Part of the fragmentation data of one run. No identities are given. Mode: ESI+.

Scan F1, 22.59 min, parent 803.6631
- MAJOR (25-100%): 184.134, 620.488, 744.519
- MODERATE (5-25%): 146.958, 521.367, 598.575, 619.602
- MINOR (0-5%): 185.019, 311.278, 312.252, 743.547

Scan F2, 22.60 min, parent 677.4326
- MAJOR (25-100%): 184.126, 185.067
- MODERATE (5-25%): 186.008, 565.349
- MINOR (0-5%): 86.091, 183.779, 621.454

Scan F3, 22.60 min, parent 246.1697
- MAJOR (25-100%): 69.055, 115.010, 162.004
- MODERATE (5-25%): 54.953, 73.019, 83.014, 99.084, 101.057, 131.994, 134.085, 141.124, 159.840, 193.049, 217.876

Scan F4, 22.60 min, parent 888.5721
- MAJOR (25-100%): 184.136, 464.317
- MODERATE (5-25%): 86.064, 109.015, 183.791, 405.087, 441.317, 464.734, 482.315, 590.394, 620.508, 744.502, 803.632, 842.601

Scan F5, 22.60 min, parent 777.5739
- MAJOR (25-100%): 184.039, 185.078, 186.039
- MODERATE (5-25%): 86.023, 594.476
- MINOR (0-5%): 147.054, 187.051, 718.592

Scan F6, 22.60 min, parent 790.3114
- MAJOR (25-100%): 184.043, 268.215, 269.336, 295.212, 489.966, 490.999, 533.858, 534.962, 540.521, 664.593, 723.598, 773.447
- MODERATE (5-25%): 68.988, 608.453

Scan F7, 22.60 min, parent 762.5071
- MAJOR (25-100%): 184.113, 621.536
- MODERATE (5-25%): 86.112, 185.098
- MINOR (0-5%): 79.028, 81.032, 82.963, 93.002, 121.119, 131.078, 237.052, 311.229, 354.295, 489.976

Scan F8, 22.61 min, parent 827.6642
- MAJOR (25-100%): 184.091, 550.564
- MODERATE (5-25%): 549.582, 644.507
- MINOR (0-5%): 86.059, 95.071, 146.966, 184.785, 550.219, 643.488, 768.455, 769.675

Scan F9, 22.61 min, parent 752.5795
- MAJOR (25-100%): 146.907, 184.025, 547.440, 569.485, 693.482
- MINOR (0-5%): 104.144, 237.122, 439.205, 693.960

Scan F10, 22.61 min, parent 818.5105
- MAJOR (25-100%): 86.041, 162.923, 184.056, 759.420
- MODERATE (5-25%): 238.121, 290.909, 582.218, 635.462
- MINOR (0-5%): 104.073, 185.004, 489.933, 533.662, 534.020, 772.389

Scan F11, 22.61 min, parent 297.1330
- MAJOR (25-100%): 54.937, 57.001, 73.027, 91.113, 225.050, 226.999
- MODERATE (5-25%): 69.014, 71.059, 81.021, 83.064, 97.092, 226.099, 228.969, 283.111

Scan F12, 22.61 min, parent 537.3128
- MAJOR (25-100%): 299.065, 300.066, 319.092, 375.205, 481.342
- MODERATE (5-25%): 149.019, 166.944, 184.018, 262.995, 281.047, 344.971, 415.889, 416.299, 425.163

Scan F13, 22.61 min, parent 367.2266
- MAJOR (25-100%): 57.029, 197.063, 311.191
- MODERATE (5-25%): 58.944, 83.076, 85.040, 95.061, 96.987, 109.130, 159.085, 254.948, 283.212, 339.168, 349.289

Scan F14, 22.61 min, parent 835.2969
- MAJOR (25-100%): 184.101
- MODERATE (5-25%): 83.099, 185.053, 185.980, 237.093, 489.949, 490.351, 534.056, 575.274, 575.622, 772.265
- MINOR (0-5%): 223.111, 298.895, 299.938

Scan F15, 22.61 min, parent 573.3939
- MAJOR (25-100%): 433.366, 489.405
- MODERATE (5-25%): 284.926, 285.298, 314.306, 367.193, 368.169, 377.293, 517.461
- MINOR (0-5%): 109.098, 123.142, 405.345, 555.474, 556.342

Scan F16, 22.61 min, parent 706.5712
- MAJOR (25-100%): 184.045, 185.078
- MODERATE (5-25%): 186.105
- MINOR (0-5%): 86.062, 187.081

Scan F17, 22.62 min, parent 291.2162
- MAJOR (25-100%): 56.951, 80.978, 85.062, 95.022, 105.029, 109.029, 121.054, 123.084, 135.072, 137.015, 179.019, 231.144, 234.979, 273.166

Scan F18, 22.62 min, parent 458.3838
- MAJOR (25-100%): 127.071, 181.041, 203.180, 308.248
- MODERATE (5-25%): 71.105, 109.050, 133.016, 153.095, 158.892, 185.129, 199.012, 311.163, 315.165, 402.235

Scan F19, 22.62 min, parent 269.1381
- MAJOR (25-100%): 56.976, 70.983, 98.988, 100.061, 158.124
- MODERATE (5-25%): 55.962, 69.054, 80.961, 94.903, 103.048, 107.133, 108.972, 133.035, 195.967

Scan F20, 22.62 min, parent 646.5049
- MAJOR (25-100%): 184.093, 337.353
- MODERATE (5-25%): 100.030, 132.897, 147.035, 149.121, 185.048, 186.987, 189.046, 215.192, 335.256, 522.459, 611.402, 611.765

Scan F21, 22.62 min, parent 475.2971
- MAJOR (25-100%): 307.130, 363.162, 419.305
- MODERATE (5-25%): 250.959
- MINOR (0-5%): 56.926, 72.975, 94.967, 123.025, 191.222, 322.181, 363.727

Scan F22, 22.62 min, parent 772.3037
- MAJOR (25-100%): 184.139, 489.997, 491.063, 534.041
- MODERATE (5-25%): 69.020, 83.082, 85.067, 111.126, 184.956, 238.993, 268.289, 295.349, 534.916, 535.300

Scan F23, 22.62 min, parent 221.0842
- MAJOR (25-100%): 73.026, 148.942
- MODERATE (5-25%): 57.067, 74.923, 91.031, 92.079, 93.026, 107.055, 121.098, 177.079, 209.014
- MINOR (0-5%): 68.937, 83.039, 137.137

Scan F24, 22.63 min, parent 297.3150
- MAJOR (25-100%): 54.947, 56.998, 83.071, 90.965, 225.102, 227.003
- MODERATE (5-25%): 68.946, 71.000, 73.067, 81.042, 85.095, 132.978, 229.027, 282.985

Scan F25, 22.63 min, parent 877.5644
- MAJOR (25-100%): 88.069, 183.908, 313.267, 314.272, 464.211, 465.352, 466.305, 467.283, 578.398, 579.318, 600.454
- MODERATE (5-25%): 185.092, 577.342, 599.503

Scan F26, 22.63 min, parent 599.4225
- MAJOR (25-100%): 313.328
- MODERATE (5-25%): 66.990, 81.028, 91.024, 95.087, 105.101, 109.052, 119.094, 123.137, 203.144, 487.326, 525.325, 543.391, 581.454

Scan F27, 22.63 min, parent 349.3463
- MAJOR (25-100%): 349.341
- MODERATE (5-25%): 57.048, 68.927, 71.009, 83.100, 95.074, 97.059, 111.121, 121.022, 147.028, 148.967, 181.117, 331.392
- MINOR (0-5%): 85.036

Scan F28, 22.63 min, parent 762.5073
- MAJOR (25-100%): 184.111, 622.514
- MODERATE (5-25%): 79.041, 86.052, 147.028, 185.006, 185.928, 540.432, 580.498, 621.725, 639.473, 664.374, 703.534, 744.927

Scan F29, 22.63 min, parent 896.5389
- MAJOR (25-100%): 415.159, 427.220, 428.177, 433.345, 434.158, 539.272, 540.208, 599.315, 838.529
- MODERATE (5-25%): 184.076, 314.892, 406.241, 416.218, 465.298

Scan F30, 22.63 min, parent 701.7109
- MAJOR (25-100%): 183.890
- MINOR (0-5%): 683.624

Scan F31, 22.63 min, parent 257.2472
- MAJOR (25-100%): 56.980, 57.986, 69.066
- MODERATE (5-25%): 54.909, 70.904, 84.003, 84.936, 85.980, 89.092, 95.028, 109.128, 216.029, 230.153, 240.146

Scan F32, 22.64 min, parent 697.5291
- MAJOR (25-100%): 224.976, 239.036, 515.511, 639.453
- MODERATE (5-25%): 86.071, 119.137, 148.984, 166.860, 221.077, 264.307, 295.084, 299.001, 369.150, 514.460

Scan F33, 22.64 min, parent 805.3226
- MAJOR (25-100%): 184.013, 267.326, 310.304
- MODERATE (5-25%): 86.083, 185.055, 622.550
- MINOR (0-5%): 125.006, 621.558, 746.452

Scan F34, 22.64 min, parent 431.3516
- MAJOR (25-100%): 165.060, 166.083, 167.100
- MODERATE (5-25%): 56.998, 71.040, 85.019, 151.084, 164.027, 179.106, 193.114, 207.091, 221.075, 361.068, 403.372

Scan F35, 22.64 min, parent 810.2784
- MAJOR (25-100%): 184.090, 550.463
- MODERATE (5-25%): 86.078, 95.061, 185.050, 186.066, 549.492
- MINOR (0-5%): 97.133, 109.033, 125.068, 240.273, 541.456, 551.024

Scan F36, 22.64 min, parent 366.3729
- MAJOR (25-100%): 56.997, 69.005, 71.066, 80.992, 82.984, 95.068, 100.068, 101.079, 111.126, 125.048, 134.983, 137.042, 331.388, 349.357

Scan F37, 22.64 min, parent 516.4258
- MAJOR (25-100%): 102.091, 262.265, 327.216, 355.258
- MODERATE (5-25%): 56.994, 85.051, 109.112, 119.157, 127.098, 155.188, 404.392, 460.286
- MINOR (0-5%): 137.074, 403.367

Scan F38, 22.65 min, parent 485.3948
- MAJOR (25-100%): 429.279
- MODERATE (5-25%): 54.941, 69.967, 154.118, 184.213, 202.046, 373.181
- MINOR (0-5%): 98.029, 101.092, 102.142, 109.055, 124.035, 284.333, 385.293

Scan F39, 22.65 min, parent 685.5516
- MAJOR (25-100%): 570.584
- MODERATE (5-25%): 184.077, 225.102, 359.034
- MINOR (0-5%): 71.006, 95.068, 123.149, 272.226, 299.073, 355.297, 356.114, 359.994, 429.981, 571.176

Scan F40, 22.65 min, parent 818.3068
- MAJOR (25-100%): 86.101, 162.912, 184.097, 759.429
- MODERATE (5-25%): 70.930, 109.032, 490.047, 534.039, 635.468
- MINOR (0-5%): 83.048, 290.970, 534.483, 582.268, 597.715

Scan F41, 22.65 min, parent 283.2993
- MAJOR (25-100%): 88.100, 142.061
- MODERATE (5-25%): 54.965
- MINOR (0-5%): 56.972, 68.979, 71.015, 83.053

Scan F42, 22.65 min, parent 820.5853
- MAJOR (25-100%): 184.025, 637.573, 761.500
- MODERATE (5-25%): 123.092, 147.038, 368.437, 377.215, 696.606
- MINOR (0-5%): 142.060, 268.319, 283.001, 355.301, 521.343, 619.579

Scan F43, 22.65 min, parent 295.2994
- MAJOR (25-100%): 91.018, 225.011
- MODERATE (5-25%): 57.033, 72.965, 227.038
- MINOR (0-5%): 85.045, 95.098, 221.069, 249.173

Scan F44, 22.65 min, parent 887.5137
- MAJOR (25-100%): 441.297, 619.531, 743.473, 802.578
- MODERATE (5-25%): 86.064, 100.082, 146.924, 469.451, 597.485, 620.071
- MINOR (0-5%): 83.000, 262.204, 341.352, 489.185

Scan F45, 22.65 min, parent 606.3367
- MAJOR (25-100%): 314.327
- MODERATE (5-25%): 184.001, 550.359
- MINOR (0-5%): 61.968, 104.013, 314.916

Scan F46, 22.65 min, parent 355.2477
- MAJOR (25-100%): 56.917, 73.002, 91.007, 285.010
- MODERATE (5-25%): 71.066, 81.005, 95.062, 127.051, 149.005, 165.086, 249.167, 267.217, 269.006, 277.181

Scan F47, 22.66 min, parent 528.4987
- MAJOR (25-100%): 104.119, 183.992
- MODERATE (5-25%): 85.045, 86.036, 161.962, 328.292, 437.468, 457.327, 472.034, 472.358, 510.421
- MINOR (0-5%): 121.061, 227.001, 327.310

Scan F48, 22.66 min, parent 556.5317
- MAJOR (25-100%): 500.331
- MODERATE (5-25%): 71.102, 80.983, 95.017, 97.109, 109.140, 258.197, 443.329, 444.216, 499.367
- MINOR (0-5%): 85.067, 123.045, 338.380, 538.662

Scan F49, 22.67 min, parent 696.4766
- MAJOR (25-100%): 262.308, 511.254, 516.554, 567.257, 567.605, 623.432
- MODERATE (5-25%): 250.305, 280.239, 455.301, 504.553, 518.564, 534.472, 623.807, 679.427

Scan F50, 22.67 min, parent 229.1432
- MAJOR (25-100%): 100.093
- MODERATE (5-25%): 55.057, 69.018, 83.034, 88.102, 95.081, 107.951, 114.046, 115.033, 151.149
- MINOR (0-5%): 70.989, 105.031, 109.141, 173.065

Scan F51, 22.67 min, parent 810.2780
- MAJOR (25-100%): 184.030
- MODERATE (5-25%): 185.179, 201.092, 549.500, 550.437, 551.530, 726.725
- MINOR (0-5%): 94.949, 121.056, 126.026, 153.883, 284.112, 559.043, 667.421

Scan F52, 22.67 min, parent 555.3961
- MAJOR (25-100%): 443.226, 499.384
- MINOR (0-5%): 154.949, 313.265, 387.339

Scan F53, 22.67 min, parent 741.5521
- MAJOR (25-100%): 558.567, 682.491, 741.549
- MODERATE (5-25%): 86.101, 184.040, 346.217, 536.959
- MINOR (0-5%): 184.946, 452.787, 523.883, 558.226, 617.394, 618.892, 682.984

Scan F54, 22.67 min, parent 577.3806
- MAJOR (25-100%): 465.289, 521.252
- MODERATE (5-25%): 104.079, 119.061, 184.020, 409.137, 559.472
- MINOR (0-5%): 81.020, 82.986, 109.127, 121.095, 239.201, 355.086, 521.744

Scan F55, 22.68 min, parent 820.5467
- MAJOR (25-100%): 184.102, 637.530, 696.469, 761.498
- MODERATE (5-25%): 86.117, 123.091, 142.037, 147.040, 355.230, 368.423, 377.401, 567.303, 619.494
- MINOR (0-5%): 696.912

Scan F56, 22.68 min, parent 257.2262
- MAJOR (25-100%): 55.001, 56.986, 71.091
- MODERATE (5-25%): 69.036, 81.064, 83.057, 85.111, 89.099, 95.033, 97.034, 103.130, 108.105, 183.087, 201.147

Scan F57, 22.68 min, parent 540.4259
- MAJOR (25-100%): 429.277, 485.343
- MODERATE (5-25%): 341.388, 373.203
- MINOR (0-5%): 123.031, 340.414

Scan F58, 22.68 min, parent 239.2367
- MAJOR (25-100%): 57.025, 73.050, 89.066, 91.023, 221.040
- MODERATE (5-25%): 58.947, 81.093, 83.020, 95.028, 104.982, 109.134, 133.093, 149.065, 197.075

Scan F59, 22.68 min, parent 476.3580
- MAJOR (25-100%): 149.101, 167.057, 221.132, 225.023, 239.065, 295.187, 299.052, 369.139, 381.389
- MODERATE (5-25%): 73.064, 117.040, 227.059, 281.069, 355.061

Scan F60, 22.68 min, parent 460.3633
- MAJOR (25-100%): 158.968, 194.999, 384.357
- MODERATE (5-25%): 56.989, 149.089, 150.994, 159.960, 166.980, 220.973, 223.209, 225.024, 227.158, 239.141, 300.898

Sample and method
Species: Homo sapiens
MS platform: Orbitrap Eclipse
Sample: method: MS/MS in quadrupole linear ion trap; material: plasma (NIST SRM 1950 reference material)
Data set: Maximizing MS/MS Acquisition for Lipidomics Using Capillary Separation and Orbitrap Tribrid Mass Spectrometer
